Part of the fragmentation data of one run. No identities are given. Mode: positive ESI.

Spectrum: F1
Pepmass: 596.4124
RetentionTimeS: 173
mzs: [137.0583, 403.3285, 403.3607, 468.3618, 543.3655, 543.3943, 543.4731, 561.4827, 579.4949, 596.4207]
intensities: [19, 6, 70, 10, 16, 7, 5, 100, 29, 96]

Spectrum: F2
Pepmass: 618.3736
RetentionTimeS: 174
mzs: [59.0627, 88.0772, 88.1133, 119.0810, 119.0952, 307.1123, 411.1908, 531.2769, 558.1414, 618.3729]
intensities: [1, 5, 52, 1, 2, 1, 2, 14, 1, 100]

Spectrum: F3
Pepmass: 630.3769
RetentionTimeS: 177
mzs: [100.1132, 119.0848, 355.0661, 373.0994, 526.2463, 531.0131, 531.2766, 574.2401, 595.1572, 630.3796]
intensities: [19, 13, 17, 24, 12, 15, 66, 9, 9, 100]

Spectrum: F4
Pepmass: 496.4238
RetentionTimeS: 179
mzs: [89.0610, 133.0848, 177.1094, 184.0727, 283.1740, 345.1683, 443.3871, 461.3939, 478.3312, 496.4198]
intensities: [11, 10, 12, 59, 46, 11, 25, 12, 34, 100]

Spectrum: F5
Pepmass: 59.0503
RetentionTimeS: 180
mzs: [59.0646]
intensities: [100]

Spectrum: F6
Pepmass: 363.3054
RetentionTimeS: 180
mzs: [154.9266, 198.9714, 241.0088, 242.9848, 260.9922, 261.0036, 363.3079]
intensities: [2, 16, 10, 5, 2, 5, 100]

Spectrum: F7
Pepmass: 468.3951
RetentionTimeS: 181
mzs: [81.0736, 133.0868, 283.1791, 405.3666, 415.3422, 415.3614, 425.2903, 433.3756, 451.3751, 468.3920]
intensities: [2, 28, 23, 43, 16, 36, 17, 76, 34, 100]

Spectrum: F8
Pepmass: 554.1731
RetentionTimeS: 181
mzs: [207.0311, 223.0619, 225.0424, 266.9999, 281.0514, 285.0091, 355.0690, 371.1011, 537.1516, 554.1763]
intensities: [11, 40, 7, 29, 29, 6, 87, 100, 10, 16]

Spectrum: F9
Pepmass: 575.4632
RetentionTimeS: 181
mzs: [223.0505, 279.1242, 321.0216, 335.1784, 377.0865, 403.3686, 407.3125, 433.1539, 557.4603, 575.4653]
intensities: [3, 3, 4, 13, 13, 3, 3, 100, 7, 17]

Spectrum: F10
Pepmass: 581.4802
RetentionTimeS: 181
mzs: [219.1723, 390.9861, 439.1669, 460.2127, 563.4929]
intensities: [35, 24, 100, 77, 28]

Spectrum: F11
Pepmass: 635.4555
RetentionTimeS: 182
mzs: [102.1266, 177.0982, 337.2086, 355.2169, 373.2098, 373.2357, 493.2039, 532.2487, 575.1442, 635.4575]
intensities: [2, 3, 7, 14, 4, 6, 4, 4, 12, 100]

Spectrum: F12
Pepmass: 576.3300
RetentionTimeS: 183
mzs: [119.0847, 133.0650, 237.1629, 263.1323, 307.1211, 397.1960, 434.1510, 464.9843, 531.2640, 559.3143]
intensities: [22, 9, 8, 16, 4, 42, 15, 8, 100, 29]

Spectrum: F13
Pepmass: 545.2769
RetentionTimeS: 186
mzs: [144.9452, 165.0279, 183.0409, 212.8706, 229.0008, 379.0976, 415.2061, 435.1657, 435.1850, 545.2783]
intensities: [3, 6, 19, 3, 56, 6, 4, 100, 20, 16]

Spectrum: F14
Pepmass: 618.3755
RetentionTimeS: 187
mzs: [88.1133, 161.1289, 184.0721, 263.1240, 454.1818, 496.1950, 514.2237, 531.2673, 573.3154, 618.3782]
intensities: [50, 13, 17, 11, 14, 14, 11, 18, 19, 100]

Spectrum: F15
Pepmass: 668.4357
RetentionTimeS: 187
mzs: [59.0616, 237.1656, 415.2079, 582.2433, 595.2579, 608.4215, 614.4169, 630.4303, 651.3138, 668.4403]
intensities: [13, 5, 8, 8, 6, 6, 5, 5, 20, 100]

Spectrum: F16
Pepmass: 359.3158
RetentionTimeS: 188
mzs: [59.0621, 85.0639, 136.9298, 153.0690, 196.9516, 239.0040, 323.2189, 341.2579, 342.0956, 342.1105]
intensities: [11, 9, 13, 6, 14, 11, 13, 27, 100, 23]

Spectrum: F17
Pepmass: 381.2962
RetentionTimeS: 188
mzs: [69.0441, 150.0277, 260.9554, 260.9748, 260.9896, 321.2087, 323.2253, 341.2321, 381.2922]
intensities: [4, 2, 17, 7, 5, 11, 17, 9, 100]

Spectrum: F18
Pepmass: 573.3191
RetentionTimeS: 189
mzs: [119.0839, 133.1042, 161.1320, 307.1160, 323.2063, 411.1879, 472.1158, 472.1679, 513.3438, 573.3178]
intensities: [7, 9, 41, 12, 5, 14, 8, 8, 11, 100]

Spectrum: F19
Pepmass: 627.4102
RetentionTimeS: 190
mzs: [165.0867, 203.1405, 219.1732, 567.3567, 610.2045, 610.3911]
intensities: [2, 2, 100, 13, 7, 43]

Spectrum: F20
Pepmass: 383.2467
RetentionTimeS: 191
mzs: [323.2247, 323.2599, 324.2320, 325.2480, 338.0672, 341.2372, 359.2509, 365.3160]
intensities: [100, 1, 2, 2, 2, 42, 6, 2]

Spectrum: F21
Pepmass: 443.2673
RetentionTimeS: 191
mzs: [309.2127, 322.2110, 323.2244, 327.2169, 327.2402, 340.1339, 341.2365, 383.2438, 401.2582, 443.2637]
intensities: [47, 5, 100, 20, 4, 2, 48, 47, 14, 43]

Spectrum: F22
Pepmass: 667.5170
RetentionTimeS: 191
mzs: [309.2095, 323.2261, 327.2197, 341.2359, 359.2548, 383.2486, 607.4937, 625.4896, 625.5149, 667.5159]
intensities: [29, 36, 13, 19, 2, 7, 26, 2, 2, 100]

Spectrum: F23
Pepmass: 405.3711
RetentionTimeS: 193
mzs: [119.0874, 151.1490, 173.1376, 323.2245, 405.3703]
intensities: [5, 11, 9, 17, 100]

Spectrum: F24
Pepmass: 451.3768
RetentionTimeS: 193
mzs: [59.0629, 211.0980, 304.2339, 374.3418, 415.3869, 416.3459, 433.3786, 433.3933, 434.1985, 451.3763]
intensities: [6, 3, 6, 8, 3, 19, 9, 4, 4, 100]

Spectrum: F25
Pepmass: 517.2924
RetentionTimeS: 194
mzs: [119.0842, 133.0662, 209.1372, 235.1391, 235.1494, 237.1630, 338.1964, 342.1921, 517.2874]
intensities: [100, 2, 6, 7, 29, 57, 4, 12, 43]

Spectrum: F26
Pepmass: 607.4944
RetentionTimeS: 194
mzs: [263.1143, 323.2263, 341.2363, 341.2724, 431.3938, 443.2605, 607.4971]
intensities: [4, 100, 48, 9, 24, 5, 85]

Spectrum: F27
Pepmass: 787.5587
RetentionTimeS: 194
mzs: [309.2095, 327.2210, 383.2493, 401.2567, 443.2666, 461.2741, 653.4958, 667.5195, 727.5341, 787.5573]
intensities: [21, 9, 13, 9, 100, 6, 11, 23, 42, 95]

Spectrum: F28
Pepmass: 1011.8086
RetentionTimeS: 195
mzs: [309.2076, 327.2177, 401.2539, 635.4897, 653.4976, 667.5157, 685.5267, 727.5383, 951.7861, 1011.8073]
intensities: [3, 2, 2, 3, 3, 92, 4, 13, 4, 100]

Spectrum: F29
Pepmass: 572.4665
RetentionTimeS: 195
mzs: [119.0873, 219.1704, 477.3545, 479.0334, 501.4530, 530.1944, 537.5020, 555.3136, 555.3761, 572.4620]
intensities: [4, 4, 2, 2, 2, 3, 3, 14, 3, 100]

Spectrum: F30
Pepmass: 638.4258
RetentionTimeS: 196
mzs: [59.0626, 526.1846, 527.0103, 543.0377, 582.2375, 603.0720, 621.2828, 621.3196, 636.3956, 638.4256]
intensities: [27, 3, 9, 7, 15, 7, 4, 7, 3, 100]

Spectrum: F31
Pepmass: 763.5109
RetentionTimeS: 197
mzs: [309.2103, 327.2216, 383.2521, 401.2559, 419.2273, 635.4944, 653.5026, 667.5221, 727.5397, 763.5136]
intensities: [14, 9, 7, 6, 6, 12, 8, 10, 24, 100]

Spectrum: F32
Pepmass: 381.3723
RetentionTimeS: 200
mzs: [172.9417, 190.9499, 200.9733, 214.9516, 218.9839, 233.0008, 260.9546, 276.9849, 321.2084, 323.2249]
intensities: [100, 31, 30, 30, 32, 32, 100, 30, 44, 28]

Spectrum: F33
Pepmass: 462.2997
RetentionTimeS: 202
mzs: [131.0843, 195.1160, 207.1033, 209.1154, 222.1375, 237.1632, 353.2213, 445.1167, 445.2763, 462.2993]
intensities: [7, 5, 7, 11, 6, 100, 4, 5, 12, 6]

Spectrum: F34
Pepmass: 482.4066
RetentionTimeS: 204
mzs: [89.0607, 133.0855, 239.1598, 283.1720, 373.0972, 429.3709, 447.3806, 465.3733, 465.3969, 482.4098]
intensities: [8, 11, 5, 49, 4, 12, 9, 18, 8, 100]

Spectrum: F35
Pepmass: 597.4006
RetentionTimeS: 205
mzs: [203.1470, 219.1730, 319.2242, 449.2853, 537.1661, 537.3339, 562.4857, 580.3642, 595.5076, 597.3965]
intensities: [5, 100, 4, 4, 2, 2, 9, 16, 2, 46]

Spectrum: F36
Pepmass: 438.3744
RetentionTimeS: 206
mzs: [89.0609, 133.0851, 149.0200, 239.1485, 257.9661, 290.0157, 397.2944, 403.3669, 421.3501, 438.3734]
intensities: [25, 46, 18, 100, 35, 16, 56, 17, 29, 66]

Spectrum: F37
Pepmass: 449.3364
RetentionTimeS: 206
mzs: [59.0627, 152.9191, 156.1349, 196.9597, 237.9935, 389.0014, 389.2562, 389.3313, 414.3234, 449.3396]
intensities: [77, 1, 1, 3, 3, 4, 5, 2, 2, 100]

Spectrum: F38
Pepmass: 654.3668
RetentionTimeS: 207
mzs: [165.0302, 297.1244, 353.1867, 525.2159, 581.2739, 637.3384, 654.3630]
intensities: [1, 1, 7, 3, 16, 100, 13]

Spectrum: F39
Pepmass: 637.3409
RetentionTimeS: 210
mzs: [69.0465, 353.1832, 411.1706, 447.9690, 465.9872, 525.1751, 526.0099, 577.3624, 581.2468, 637.3365]
intensities: [3, 16, 7, 8, 11, 11, 6, 3, 46, 100]

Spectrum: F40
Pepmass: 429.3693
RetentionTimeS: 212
mzs: [219.1397, 249.8858, 327.0132, 383.3381, 411.2852, 429.3714]
intensities: [27, 38, 33, 12, 37, 100]

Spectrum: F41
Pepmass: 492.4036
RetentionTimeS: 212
mzs: [60.0829, 102.1279, 251.0475, 307.1115, 363.1708, 363.2058, 411.0994, 419.2339, 475.2943, 492.4039]
intensities: [4, 100, 13, 19, 47, 4, 5, 43, 40, 35]

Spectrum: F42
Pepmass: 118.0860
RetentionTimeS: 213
mzs: [55.0560, 58.0675, 59.0763, 118.0882]
intensities: [5, 57, 16, 100]

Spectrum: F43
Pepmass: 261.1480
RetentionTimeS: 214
mzs: [98.9750, 99.9791, 116.9801, 140.0027, 141.0073, 158.9993, 159.0314, 159.9969]
intensities: [100, 26, 4, 17, 4, 18, 18, 44]

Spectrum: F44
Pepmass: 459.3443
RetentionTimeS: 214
mzs: [252.9537, 287.1648, 294.9247, 459.3460]
intensities: [10, 5, 11, 100]

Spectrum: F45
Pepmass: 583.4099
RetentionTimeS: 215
mzs: [125.0959, 159.1285, 201.1654, 219.1438, 300.1416, 339.2443, 356.9562, 491.3477, 565.3996, 583.4156]
intensities: [11, 16, 9, 19, 7, 16, 8, 10, 89, 100]

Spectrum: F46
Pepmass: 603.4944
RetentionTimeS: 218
mzs: [246.9139, 323.2746, 341.2357, 499.2076, 525.3430, 543.3401, 543.3788, 585.4937, 586.4332, 603.4948]
intensities: [3, 5, 4, 7, 5, 9, 16, 12, 5, 100]

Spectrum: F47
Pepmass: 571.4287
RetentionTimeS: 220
mzs: [89.0599, 133.0798, 133.0849, 413.2645, 433.3276, 451.3432, 469.3531, 497.1909, 562.9185, 571.4305]
intensities: [9, 6, 5, 35, 16, 12, 7, 6, 8, 100]

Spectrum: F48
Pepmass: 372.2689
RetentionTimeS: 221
mzs: [91.0535, 119.0854, 205.1225, 220.1256, 235.1488, 249.1636, 355.1106, 355.1969, 355.2206, 372.2683]
intensities: [2, 24, 4, 27, 87, 9, 35, 3, 5, 100]

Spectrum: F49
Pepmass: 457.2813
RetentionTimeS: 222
mzs: [256.9659, 285.1772, 323.2255, 337.2441, 341.2357, 397.2614, 397.2880, 415.2668, 415.3048, 457.2834]
intensities: [5, 4, 100, 3, 29, 23, 8, 8, 3, 79]

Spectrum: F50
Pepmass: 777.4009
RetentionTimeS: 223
mzs: [163.1119, 219.1767, 430.0770, 486.1458, 542.2094, 592.1840, 648.2446, 704.3057, 760.3706, 777.3941]
intensities: [9, 3, 2, 7, 8, 11, 21, 100, 86, 31]

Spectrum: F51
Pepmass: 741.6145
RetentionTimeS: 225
mzs: [88.1130, 89.1174, 381.2965, 382.2997, 383.3036, 413.2664, 414.2661, 644.4891, 681.5281, 741.6088]
intensities: [11, 2, 64, 100, 62, 2, 2, 3, 7, 23]

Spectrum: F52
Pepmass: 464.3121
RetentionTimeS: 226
mzs: [181.0279, 235.1434, 237.1633, 341.0237, 423.3249, 429.0867, 431.0827, 447.1290, 447.2865, 464.3132]
intensities: [11, 11, 17, 11, 29, 25, 15, 7, 100, 38]

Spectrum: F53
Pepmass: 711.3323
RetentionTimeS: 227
mzs: [59.0603, 59.0664, 136.0638, 266.9779, 537.0146, 537.9943, 538.0085, 538.0257, 600.0254, 616.0740]
intensities: [23, 9, 29, 18, 17, 17, 57, 9, 100, 71]

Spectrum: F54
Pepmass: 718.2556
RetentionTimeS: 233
mzs: [377.0369, 433.1035, 589.0919, 645.1660, 656.1177, 658.1437, 701.2231, 718.2588]
intensities: [8, 4, 7, 20, 1, 1, 100, 15]

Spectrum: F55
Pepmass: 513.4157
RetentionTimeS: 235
mzs: [334.3313, 380.3610, 408.3492, 422.3707, 432.3490, 450.3700, 468.3640, 468.3822, 478.3604, 496.3685]
intensities: [22, 58, 20, 100, 18, 38, 20, 43, 78, 61]

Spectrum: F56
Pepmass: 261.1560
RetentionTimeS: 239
mzs: [56.9683, 98.9751, 99.9787, 140.0032, 141.0359, 158.9989, 159.0326, 159.9994, 160.0378]
intensities: [3, 100, 38, 8, 4, 40, 34, 34, 13]

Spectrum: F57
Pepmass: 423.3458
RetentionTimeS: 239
mzs: [57.0723, 125.0578, 149.0216, 214.9902, 233.0002, 256.9979, 293.0591, 360.9754, 405.3704, 423.3474]
intensities: [7, 21, 20, 42, 11, 9, 13, 14, 22, 100]

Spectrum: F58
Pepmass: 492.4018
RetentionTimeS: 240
mzs: [60.0824, 102.1282, 149.0209, 251.0456, 307.1097, 363.1695, 385.3260, 419.2364, 475.2980, 492.4001]
intensities: [2, 100, 1, 12, 22, 46, 2, 22, 39, 20]

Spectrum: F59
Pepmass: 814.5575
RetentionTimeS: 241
mzs: [149.0224, 164.9666, 182.9776, 184.0735, 279.1544, 295.1005, 391.2838, 407.2251, 424.2526, 814.5495]
intensities: [4, 5, 9, 14, 3, 10, 32, 24, 15, 100]

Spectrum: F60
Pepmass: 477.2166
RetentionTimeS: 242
mzs: [82.9914, 83.0519, 83.0577, 147.0148, 165.0305, 183.0432, 228.9988, 229.0116, 379.1118, 435.1661]
intensities: [5, 3, 3, 9, 15, 35, 33, 26, 11, 100]

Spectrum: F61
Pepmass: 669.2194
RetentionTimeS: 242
mzs: [59.0626, 219.1762, 235.1454, 237.1705, 460.9588, 502.8615, 546.8640, 571.8145, 651.3553, 669.2205]
intensities: [21, 22, 6, 12, 14, 6, 6, 10, 14, 100]

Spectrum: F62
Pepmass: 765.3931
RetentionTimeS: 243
mzs: [135.0164, 238.0265, 294.0910, 322.1218, 323.1669, 378.1808, 478.2345, 486.1456, 542.2068, 748.3713]
intensities: [1, 1, 7, 3, 1, 6, 2, 5, 34, 100]

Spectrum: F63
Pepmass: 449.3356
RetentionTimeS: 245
mzs: [59.0626, 238.9591, 284.9250, 449.3336]
intensities: [100, 9, 5, 85]

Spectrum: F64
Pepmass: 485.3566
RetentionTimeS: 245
mzs: [172.9782, 214.9904, 257.0038, 258.9930, 320.9861, 365.0037, 365.2666, 412.2846, 425.3644, 485.3570]
intensities: [15, 6, 8, 6, 10, 9, 7, 11, 10, 100]

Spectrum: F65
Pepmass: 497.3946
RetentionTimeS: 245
mzs: [59.0596, 59.0721, 497.3943]
intensities: [8, 4, 100]

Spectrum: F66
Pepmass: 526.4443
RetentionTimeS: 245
mzs: [88.1139, 89.0621, 133.0813, 177.1142, 184.0759, 327.2057, 413.2643, 509.3135, 509.4067, 526.4487]
intensities: [83, 8, 15, 6, 6, 37, 15, 7, 17, 100]

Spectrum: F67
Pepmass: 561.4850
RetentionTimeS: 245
mzs: [171.1522, 441.3227, 501.1197, 512.3502, 543.4556, 543.4864, 561.4809]
intensities: [9, 6, 6, 6, 9, 26, 100]

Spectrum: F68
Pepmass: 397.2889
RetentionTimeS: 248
mzs: [149.0226, 150.0258, 155.0333, 173.0413, 216.9457, 256.9639, 285.1659, 303.1754, 380.2012, 397.2901]
intensities: [27, 15, 17, 27, 7, 10, 20, 6, 8, 100]

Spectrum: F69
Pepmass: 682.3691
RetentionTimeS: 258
mzs: [119.0844, 133.0648, 237.1631, 307.1174, 411.1797, 531.2744, 545.2418, 665.3477, 665.3776, 682.3718]
intensities: [31, 40, 34, 17, 34, 28, 19, 100, 14, 18]

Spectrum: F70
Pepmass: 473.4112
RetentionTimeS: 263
mzs: [189.1030, 301.1401, 353.2061, 413.2657, 413.3330, 413.3544, 414.2711, 416.3893, 455.3973, 473.4041]
intensities: [5, 7, 7, 100, 9, 5, 17, 14, 33, 25]

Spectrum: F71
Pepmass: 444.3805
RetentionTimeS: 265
mzs: [102.1295, 165.0962, 172.9451, 175.9186, 235.9760, 426.3480, 426.3743, 427.3087, 427.3529, 444.3788]
intensities: [23, 15, 14, 32, 19, 9, 26, 16, 25, 100]

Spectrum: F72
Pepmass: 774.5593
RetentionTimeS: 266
mzs: [184.0730, 185.0754, 476.2555, 712.4894, 715.4661, 756.5506, 757.5715, 772.0693, 774.5574]
intensities: [19, 1, 1, 1, 1, 70, 1, 1, 100]

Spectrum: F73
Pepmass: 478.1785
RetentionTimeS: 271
mzs: [88.1130, 207.0320, 221.0845, 223.0639, 266.9996, 281.0500, 297.0835, 355.0711, 371.1006, 478.1788]
intensities: [89, 18, 22, 26, 23, 62, 30, 65, 100, 27]

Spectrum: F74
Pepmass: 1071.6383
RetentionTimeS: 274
mzs: [429.3725, 538.2582, 581.2388, 582.2452, 583.2520, 1011.6169, 1071.6390]
intensities: [9, 1, 15, 100, 3, 31, 43]

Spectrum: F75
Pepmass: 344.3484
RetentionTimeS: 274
mzs: [152.0614, 153.0672, 215.0220, 233.0370, 241.2340, 251.0485, 327.0782, 327.1976, 327.3156, 344.3490]
intensities: [4, 4, 7, 4, 4, 5, 100, 15, 4, 94]

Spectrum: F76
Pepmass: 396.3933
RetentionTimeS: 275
mzs: [59.0629, 119.0694, 149.0228, 205.9321, 229.9629, 247.9712, 249.0752, 261.1514, 379.2114, 379.3100]
intensities: [28, 3, 100, 4, 5, 11, 8, 12, 56, 5]

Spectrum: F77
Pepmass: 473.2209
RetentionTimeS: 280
mzs: [147.0200, 147.1170, 165.0312, 210.9916, 229.0022, 305.0307, 335.1766, 361.0945, 417.1583, 473.2204]
intensities: [9, 4, 4, 3, 4, 5, 3, 12, 100, 38]

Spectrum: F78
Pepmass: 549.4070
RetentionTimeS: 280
mzs: [119.0899, 317.1017, 335.1355, 377.1158, 395.1317, 489.2433, 489.2571, 489.2672, 507.2568, 549.4033]
intensities: [11, 11, 14, 9, 11, 26, 19, 17, 13, 100]

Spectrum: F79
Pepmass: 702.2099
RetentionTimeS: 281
mzs: [223.0644, 281.0524, 297.0834, 341.0208, 355.0677, 371.0986, 429.0863, 445.1160, 667.1727, 702.2000]
intensities: [24, 34, 25, 36, 86, 100, 88, 41, 51, 100]

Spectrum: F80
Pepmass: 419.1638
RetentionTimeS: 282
mzs: [57.0728, 147.1137, 149.0198, 229.0051, 273.2290, 293.1765, 341.1777, 419.1630]
intensities: [4, 2, 12, 6, 2, 2, 8, 100]

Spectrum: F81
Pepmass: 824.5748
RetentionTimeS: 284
mzs: [184.0715, 621.3091, 638.3367, 704.3085, 720.2946, 722.3198, 738.2957, 764.3572, 806.5650, 824.5762]
intensities: [33, 17, 4, 22, 6, 18, 4, 9, 100, 70]

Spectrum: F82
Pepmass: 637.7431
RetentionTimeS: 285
mzs: [215.1406, 223.0511, 241.0657, 271.2053, 279.1173, 335.1761, 453.1186, 509.1844, 565.2466, 621.3066]
intensities: [3, 5, 2, 5, 4, 8, 11, 36, 25, 100]

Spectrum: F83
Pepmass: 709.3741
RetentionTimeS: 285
mzs: [88.0766, 88.1131, 89.1167, 565.2421, 621.3092, 621.3351, 622.3064, 643.2923]
intensities: [3, 100, 19, 3, 6, 3, 4, 3]

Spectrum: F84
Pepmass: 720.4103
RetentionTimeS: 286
mzs: [83.0885, 100.1130, 184.0700, 185.0742, 367.0100, 385.1077, 621.3116, 660.2491, 678.2649, 720.4111]
intensities: [1, 13, 12, 3, 2, 3, 20, 4, 3, 100]

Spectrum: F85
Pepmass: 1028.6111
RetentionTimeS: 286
mzs: [335.1759, 391.2837, 509.1839, 565.2458, 621.3096, 638.3352, 1028.6138]
intensities: [1, 2, 4, 9, 100, 35, 11]

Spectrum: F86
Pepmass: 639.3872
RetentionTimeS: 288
mzs: [335.1774, 336.1810, 453.1228, 454.1266, 509.1847, 510.1882, 565.2474, 566.2502, 621.3088, 622.3110]
intensities: [8, 10, 9, 12, 22, 35, 11, 39, 13, 100]

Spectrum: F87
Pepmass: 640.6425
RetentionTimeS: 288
mzs: [280.1176, 336.1801, 454.1256, 455.1290, 510.1882, 511.1909, 566.2505, 567.2531, 622.3124, 623.3140]
intensities: [4, 5, 7, 8, 20, 32, 9, 32, 6, 100]

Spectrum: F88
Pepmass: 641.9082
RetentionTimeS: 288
mzs: [337.1810, 455.1290, 456.1308, 510.1874, 511.1902, 512.1934, 567.2524, 568.2545, 623.3130, 624.3172]
intensities: [2, 4, 3, 3, 12, 15, 4, 14, 3, 100]

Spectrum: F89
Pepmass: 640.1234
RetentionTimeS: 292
mzs: [223.0519, 336.1804, 454.1258, 509.1843, 510.1872, 511.1906, 566.2502, 567.2534, 622.3126, 623.3160]
intensities: [5, 4, 7, 9, 29, 7, 21, 7, 100, 48]

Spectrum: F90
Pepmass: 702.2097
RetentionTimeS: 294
mzs: [223.0632, 266.9991, 281.0503, 297.0815, 341.0179, 355.0693, 371.1001, 429.0876, 445.1202, 702.2112]
intensities: [18, 13, 22, 14, 30, 89, 68, 52, 48, 100]

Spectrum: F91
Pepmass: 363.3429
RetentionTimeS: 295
mzs: [198.9761, 214.9970, 216.9913, 241.0260, 242.9849, 251.0344, 259.0365, 291.2857, 345.3264, 363.3457]
intensities: [3, 4, 3, 2, 5, 3, 2, 3, 2, 100]

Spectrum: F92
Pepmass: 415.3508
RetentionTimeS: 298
mzs: [83.0868, 151.0747, 177.0875, 303.0836]
intensities: [26, 100, 43, 25]

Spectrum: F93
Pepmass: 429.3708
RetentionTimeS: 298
mzs: [69.0713, 137.0992, 149.0986, 163.0812, 165.0904, 177.0956, 191.1056, 205.1204, 369.1886, 429.3682]
intensities: [2, 10, 22, 11, 65, 9, 12, 19, 13, 100]

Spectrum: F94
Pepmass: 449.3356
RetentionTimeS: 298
mzs: [59.0627, 181.0873, 449.3385]
intensities: [76, 8, 100]

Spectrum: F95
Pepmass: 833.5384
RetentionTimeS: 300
mzs: [219.1753, 380.1808, 542.2751, 542.3050, 598.3568, 648.3306, 760.4491, 816.4986, 816.5280, 833.5373]
intensities: [59, 27, 16, 15, 40, 25, 27, 31, 85, 100]

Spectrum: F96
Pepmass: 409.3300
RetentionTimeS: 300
mzs: [149.0235, 150.0272, 151.0735, 165.0914, 167.0331, 177.0920, 219.1388, 280.1667, 392.2875, 409.3313]
intensities: [100, 52, 8, 15, 13, 13, 12, 11, 69, 58]

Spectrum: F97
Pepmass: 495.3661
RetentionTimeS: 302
mzs: [125.0599, 153.0538, 169.0502, 251.1616, 293.2121, 363.3250, 374.9421, 413.2700, 419.3498, 495.3666]
intensities: [11, 23, 7, 2, 2, 2, 3, 10, 100, 56]

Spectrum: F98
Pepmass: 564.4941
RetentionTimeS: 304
mzs: [102.1275, 175.1185, 177.1047, 261.9710, 504.2271, 546.3904, 546.4349, 547.3244, 547.3459, 564.4909]
intensities: [100, 17, 26, 21, 43, 90, 60, 45, 50, 46]

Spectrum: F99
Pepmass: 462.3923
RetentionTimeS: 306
mzs: [153.0519, 166.0886, 341.0177, 427.3356, 427.3593, 429.0733, 444.3847, 445.1286, 445.3617, 462.3991]
intensities: [17, 19, 34, 11, 28, 11, 100, 15, 21, 74]

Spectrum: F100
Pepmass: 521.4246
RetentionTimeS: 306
mzs: [59.0633, 88.1138, 101.0612, 521.4255]
intensities: [18, 13, 2, 100]

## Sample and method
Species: Homo sapiens
Time: visit 3
Clinical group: metabolic syndrome
Material: plasma
Title: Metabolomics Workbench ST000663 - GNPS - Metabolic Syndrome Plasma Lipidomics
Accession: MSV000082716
